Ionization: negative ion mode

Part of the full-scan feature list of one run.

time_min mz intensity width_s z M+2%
9.35 114.935 1.3e1 5 - -
9.35 123.904 1.0e1 4 - -
9.35 169.901 5.1e0 7 - -
9.37 585.007 1.0e1 10 - -
9.38 628.027 6.1e0 4 - -
9.38 161.851 5.1e0 9 - -
9.39 134.989 9.5e0 14 - -
9.40 135.900 8.8e0 4 - -
9.40 178.974 8.1e0 6 - -
9.41 145.930 1.9e1 4 - -
9.41 438.094 1.0e1 10 - -
9.41 272.785 6.6e0 4 - -
9.41 218.873 6.1e0 3 - -
9.42 118.932 1.1e1 7 - -
9.42 676.007 9.1e0 3 - -
9.43 114.940 1.4e1 5 - -
9.43 309.175 1.1e1 8 - -
9.43 160.843 9.0e0 6 - -
9.44 172.865 1.3e1 11 - -
9.44 118.998 5.1e0 5 - -
9.44 150.912 4.1e0 4 - -
9.45 206.974 1.9e1 7 - -
9.45 125.875 2.9e1 18 - -
9.45 168.986 1.0e1 5 - -
9.47 101.941 1.3e1 5 - -
9.49 262.859 1.0e1 3 - -
9.50 134.895 2.1e1 9 - -
9.50 122.894 9.9e0 6 - -
9.50 190.921 7.1e0 7 - -
9.50 293.175 2.2e1 4 - -
9.50 221.152 1.9e1 6 - -
9.50 173.867 1.8e1 7 - -
9.51 125.926 1.7e1 10 - -
9.52 137.008 4.2e1 79 - -
9.52 188.855 6.1e0 5 - -
9.52 101.925 5.5e0 5 - -
9.53 117.929 2.4e1 6 - -
9.53 216.861 6.9e0 5 - -
9.54 114.933 1.4e1 10 - -
9.54 123.901 7.1e0 4 - -
9.56 368.980 2.9e1 6 - -
9.56 206.971 2.3e1 4 - -
9.56 125.868 1.8e1 3 - -
9.58 134.985 1.2e1 4 - -
9.59 146.892 3.0e0 2 - -
9.59 425.093 3.0e0 5 - -
9.60 157.866 7.5e0 10 - -
9.61 102.950 2.6e1 6 - -
9.61 117.927 2.6e1 13 - -
9.61 183.013 9.1e0 4 - -
9.62 206.969 1.5e1 6 - -
9.63 174.879 1.6e1 7 - -
9.63 145.930 1.4e1 13 - -
9.63 135.899 1.3e1 6 - -
9.64 127.872 2.3e1 15 - -
9.64 162.843 1.2e1 5 - -
9.64 215.872 7.1e0 5 - -
9.64 143.861 5.1e0 5 - -
9.65 134.892 2.4e1 4 - -
9.66 190.881 5.1e0 4 - -
9.68 164.842 8.1e0 4 - -
9.69 188.857 9.1e0 5 - -
9.69 176.855 6.1e0 3 - -
9.71 118.992 1.1e1 6 - -
9.72 150.905 7.1e0 4 - -
9.72 102.946 2.2e1 4 - -
9.73 262.851 1.0e1 4 - -
9.73 216.860 6.1e0 5 - -
9.73 153.871 6.1e0 8 - -
9.73 307.850 4.1e0 3 - -
9.74 145.933 1.4e1 8 - -
9.74 405.263 9.1e0 3 - -
9.75 114.936 1.3e1 9 - -
9.75 112.985 7.1e0 6 - -
9.76 125.872 3.9e1 9 - -
9.76 144.925 1.6e1 11 - -
9.77 103.922 2.0e1 17 - -
9.77 161.855 1.5e1 2 - -
9.78 144.923 1.9e1 4 - -
9.78 207.831 8.1e0 3 - -
9.79 118.927 1.1e1 4 - -
9.81 146.937 1.9e1 12 - -
9.81 173.870 1.8e1 3 - -
9.81 113.924 5.1e0 8 - -
9.82 125.877 3.5e1 4 - -
9.82 125.929 1.8e1 6 - -
9.82 135.900 1.0e1 8 - -
9.82 153.877 5.1e0 4 - -
9.84 127.869 2.1e1 10 - -
9.85 368.973 2.7e1 6 - -
9.87 199.847 1.2e1 6 - -
9.88 159.860 9.1e0 4 - -
9.88 129.867 7.1e0 4 - -
9.89 125.874 4.0e1 37 - -
9.89 272.775 7.5e0 4 - -
9.90 114.939 1.9e1 8 - -
9.90 173.871 1.7e1 12 - -
9.90 145.929 1.6e1 9 - -
9.91 146.934 1.7e1 6 - -
9.92 206.973 2.1e1 8 - -
